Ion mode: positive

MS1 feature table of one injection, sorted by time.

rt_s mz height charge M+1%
919 554.545 4.3e1 - -
919 566.556 3.8e1 - -
919 526.525 3.5e1 - -
919 510.479 3.4e1 - -
919 588.530 2.4e1 - -
919 577.532 2.1e1 - -
919 113.965 1.6e1 - -
919 618.587 3.3e1 - -
919 496.463 2.9e1 - -
919 146.984 2.4e1 - -
919 537.515 2.4e1 - -
919 565.550 2.1e1 - -
919 308.291 2.0e1 - -
920 101.009 3.8e1 - -
920 641.119 2.5e1 - -
920 480.444 2.3e1 - -
920 582.207 4.3e1 - -
920 604.570 3.9e1 - -
920 284.906 3.7e1 - -
920 622.615 3.7e1 - -
920 634.621 3.2e1 - -
920 484.485 2.2e1 - -
920 829.495 1.9e1 - -
920 587.509 1.8e1 - -
920 244.879 1.4e1 - -
921 594.589 4.1e1 - -
921 578.559 3.7e1 - -
921 646.608 2.8e1 - -
921 663.638 1.6e1 - -
921 718.692 1.6e1 - -
921 186.979 4.9e1 - -
921 552.531 4.5e1 - -
921 371.096 4.1e1 - -
921 508.475 3.5e1 - -
921 580.571 3.4e1 - -
921 182.191 2.4e1 - -
921 138.979 2.3e1 - -
921 567.563 2.2e1 - -
921 494.794 1.8e1 - -
921 468.273 1.7e1 - -
922 142.989 4.0e1 - -
922 522.487 3.5e1 - -
922 562.529 3.5e1 - -
922 678.665 3.0e1 - -
922 582.580 2.7e1 - -
922 579.555 2.6e1 - -
922 599.395 2.5e1 - -
922 551.517 2.4e1 - -
922 591.559 2.4e1 - -
922 583.574 2.0e1 - -
922 539.520 1.9e1 - -
922 589.535 1.5e1 - -
922 592.254 6.9e1 - -
922 441.318 4.3e1 - -
922 616.575 3.1e1 - -
922 596.583 3.0e1 - -
922 553.547 2.6e1 - -
922 617.417 2.6e1 - -
922 146.977 2.5e1 - -
922 633.397 2.2e1 - -
922 113.969 1.5e1 - -
922 447.246 1.4e1 - -
923 467.265 6.4e1 - -
923 592.570 4.2e1 - -
923 223.985 3.3e1 - -
923 644.589 3.3e1 - -
923 648.627 3.2e1 - -
923 595.581 2.6e1 - -
923 514.524 2.3e1 - -
923 538.532 4.7e1 - -
923 524.500 4.2e1 - -
923 156.990 2.2e1 - -
923 498.490 2.2e1 - -
923 629.546 1.7e1 - -
923 182.188 1.7e1 - -
924 510.492 3.3e1 - -
924 637.619 2.2e1 - -
924 619.591 2.2e1 - -
924 103.957 2.1e1 - -
924 555.560 1.5e1 - -
924 643.582 1.3e1 - -
924 167.982 1.3e1 - -
924 606.580 4.0e1 - -
924 610.610 3.2e1 - -
924 494.464 2.1e1 - -
924 569.567 2.0e1 - -
924 112.088 1.9e1 - -
925 552.544 5.6e1 - -
925 616.558 2.9e1 - -
925 146.980 2.8e1 - -
925 580.205 2.5e1 - -
925 511.501 2.5e1 - -
925 537.502 2.2e1 - -
925 603.534 2.1e1 - -
925 690.668 2.1e1 - -
925 687.137 1.5e1 - -
925 576.533 4.3e1 - -
925 512.503 3.5e1 - -
925 641.112 2.3e1 - -
925 337.271 2.1e1 - -
925 601.537 1.8e1 - -
926 660.630 3.4e1 - -
926 607.579 2.5e1 - -
926 110.019 1.8e1 - -
926 256.904 1.6e1 - -
926 658.627 2.4e1 - -
926 523.487 2.0e1 - -
927 165.993 3.6e1 - -
927 506.457 2.7e1 - -
927 617.574 1.9e1 - -
927 223.989 4.3e1 - -
927 634.614 3.4e1 - -
927 543.185 2.9e1 - -
927 635.600 1.8e1 - -
927 689.680 1.3e1 - -
928 182.962 4.9e1 - -
928 610.601 3.7e1 - -
928 618.578 3.5e1 - -
928 568.567 3.4e1 - -
928 520.470 3.2e1 - -
928 582.587 3.0e1 - -
928 649.616 2.1e1 - -
928 594.584 4.3e1 - -
928 536.503 4.1e1 - -
928 498.489 2.4e1 - -
928 609.601 2.3e1 - -
929 578.556 5.7e1 - -
929 580.558 5.4e1 - -
929 596.602 3.6e1 - -
929 574.529 3.5e1 - -
929 632.612 3.3e1 - -
929 560.512 3.0e1 - -
929 674.656 2.2e1 - -
929 429.320 1.6e1 - -
929 156.991 1.5e1 - -
930 453.775 3.0e1 - -
930 591.561 2.7e1 - -
930 146.985 2.0e1 - -
930 313.903 1.8e1 - -
930 497.489 1.7e1 - -
930 676.653 2.8e1 - -
930 672.621 2.4e1 - -
930 715.188 1.8e1 - -
930 558.495 1.8e1 - -
931 614.544 2.7e1 - -
931 520.480 2.6e1 - -
931 621.582 2.3e1 - -
931 623.598 2.1e1 - -
931 243.884 7.2e1 - -
931 524.507 4.8e1 - -
931 548.509 4.6e1 - -
931 562.518 4.3e1 - -
931 729.403 3.6e1 - -
931 624.625 3.0e1 - -
932 576.544 4.1e1 - -
932 650.647 3.6e1 - -
932 666.663 2.8e1 - -
932 619.585 2.5e1 - -
932 136.023 1.3e1 - -
932 604.568 3.9e1 - -
932 496.478 2.8e1 - -
932 602.566 2.8e1 - -
932 690.660 2.5e1 - -
932 543.193 2.4e1 - -
932 518.465 1.6e1 - -
933 580.570 4.6e1 - -
933 647.615 2.3e1 - -
933 594.577 4.8e1 - -
933 660.614 3.3e1 - -
933 245.872 3.2e1 - -
933 551.511 3.2e1 - -
933 692.675 2.2e1 - -
933 569.558 1.8e1 - -
934 334.304 6.1e1 - -
934 538.523 5.6e1 1 45
934 562.527 4.6e1 - -
934 146.978 3.1e1 - -
934 553.533 2.4e1 - -
934 506.448 2.2e1 - -
934 541.535 2.0e1 - -
934 631.583 1.8e1 - -
934 536.499 4.5e1 - -
934 100.010 3.7e1 - -
934 672.634 2.7e1 - -
934 337.262 1.9e1 - -
934 587.524 1.8e1 - -
934 615.545 1.4e1 - -
935 223.984 3.8e1 - -
935 165.991 3.0e1 - -
935 142.989 2.8e1 - -
935 537.509 2.7e1 - -
935 114.013 2.0e1 - -
935 102.128 1.4e1 - -
935 540.534 4.5e1 - -
935 508.476 3.6e1 - -
935 602.542 3.4e1 - -
935 646.612 3.3e1 - -
935 653.664 1.4e1 - -
935 504.453 1.3e1 - -
936 608.602 5.8e1 - -
